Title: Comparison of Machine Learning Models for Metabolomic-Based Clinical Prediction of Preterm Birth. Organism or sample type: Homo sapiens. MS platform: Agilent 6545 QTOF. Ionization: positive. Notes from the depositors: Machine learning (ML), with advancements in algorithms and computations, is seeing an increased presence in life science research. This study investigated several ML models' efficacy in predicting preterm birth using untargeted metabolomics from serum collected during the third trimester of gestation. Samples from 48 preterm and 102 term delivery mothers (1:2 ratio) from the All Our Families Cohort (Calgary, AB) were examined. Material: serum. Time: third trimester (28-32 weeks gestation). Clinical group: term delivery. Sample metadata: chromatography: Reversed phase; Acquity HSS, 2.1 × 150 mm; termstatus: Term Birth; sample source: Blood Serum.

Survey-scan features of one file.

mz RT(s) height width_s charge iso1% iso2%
95.086 290 1.2e3 5 - - -
144.549 290 1.0e3 3 - - -
754.439 290 7.2e2 14 2 68 -
311.079 290 7.2e2 3 - - -
123.080 290 1.7e3 4 - - -
151.075 290 1.4e3 3 - - -
224.125 290 1.3e3 3 - - -
455.261 290 1.2e3 3 - - -
691.413 290 1.0e3 21 - - -
297.179 291 1.1e3 4 - - -
942.546 291 9.3e2 16 - - -
416.283 291 8.5e2 6 - - -
109.101 291 7.9e2 8 - - -
957.572 291 3.1e3 17 1 54 -
201.111 291 1.6e3 5 - - -
483.274 291 1.6e3 14 - - -
472.283 291 1.0e3 16 - - -
195.149 291 9.5e2 4 - - -
837.482 291 8.1e2 17 - - -
951.551 291 7.7e2 12 2 59 -
902.522 291 7.6e2 17 2 62 -
613.375 291 7.5e2 10 3 79 -
846.506 291 4.9e3 17 1 42 -
355.210 291 1.5e3 3 - - -
212.126 291 1.2e3 8 - - -
137.059 291 9.9e2 4 - - -
172.133 292 1.6e3 7 - - -
135.091 292 7.7e2 3 - - -
749.446 292 7.4e2 21 - - -
945.565 292 2.4e3 16 1 28 -
483.776 292 9.8e2 13 - - -
997.077 292 8.2e2 9 2 145 -
317.156 292 2.1e3 10 - - -
461.292 292 1.8e3 13 2 53 -
527.817 292 9.4e2 16 - - -
229.104 293 4.4e3 6 1 9 -
352.164 293 3.4e3 3 1 19 -
372.224 293 2.6e3 3 1 22 -
525.302 293 1.7e3 17 - - -
244.123 293 1.1e3 9 - - -
809.472 293 9.4e2 14 2 73 -
753.939 293 8.0e2 15 - - -
704.418 293 7.4e2 13 - - -
538.808 293 1.6e3 15 - - -
315.136 293 1.3e3 5 - - -
594.344 294 1.9e3 16 2 66 -
140.107 294 1.3e3 3 - - -
865.506 294 8.0e2 14 - - -
539.306 294 3.1e3 5 - - -
227.088 294 9.8e2 6 - - -
162.089 294 8.1e2 3 - - -
239.125 294 3.3e3 4 1 13 -
516.826 294 1.2e3 14 2 85 -
483.289 295 2.0e3 3 1 26 -
899.533 295 1.5e3 16 - - -
703.413 295 1.3e3 13 - - -
182.190 295 1.2e3 3 - - -
948.549 295 7.4e2 19 - - -
182.087 295 1.3e3 9 - - -
706.414 295 8.9e2 17 - - -
325.220 295 7.6e2 6 - - -
340.177 295 1.9e3 4 - - -
486.189 295 7.4e2 4 - - -
199.094 296 3.7e3 3 1 11 -
227.125 296 1.6e3 12 - - -
657.368 296 1.3e3 3 1 43 -
900.530 296 9.9e2 19 - - -
234.109 296 8.7e2 4 - - -
865.005 296 7.3e2 12 1 68 -
627.893 296 8.6e2 15 2 83 -
345.187 296 1.2e3 7 - - -
297.093 296 1.1e3 4 - - -
387.160 296 1.1e3 4 - - -
572.360 296 1.1e3 15 - - -
920.538 296 8.4e2 12 1 83 -
340.678 296 7.0e2 3 - - -
649.877 297 1.6e3 15 - - -
327.140 297 1.2e3 10 - - -
178.086 297 9.0e2 4 - - -
435.218 297 1.4e3 6 - - -
238.142 297 1.1e3 3 - - -
140.094 297 9.1e2 3 - - -
169.086 297 9.0e2 4 - - -
109.064 297 9.0e2 4 - - -
583.349 297 8.3e2 14 2 83 -
191.067 298 5.1e3 4 1 8 -
191.115 298 1.3e3 4 - - -
279.180 298 9.8e2 3 - - -
183.101 298 9.0e2 4 - - -
572.862 298 8.0e2 13 - - -
683.426 298 7.4e2 14 - - -
705.412 298 1.9e3 16 - - -
636.371 298 1.1e3 20 - - -
566.330 298 8.7e2 4 - - -
802.479 298 7.6e2 24 - - -
460.309 298 7.4e2 5 - - -
768.453 298 7.2e2 18 - - -
650.381 299 1.6e3 16 - - -
213.145 299 9.1e2 3 - - -
263.124 299 8.7e2 4 - - -
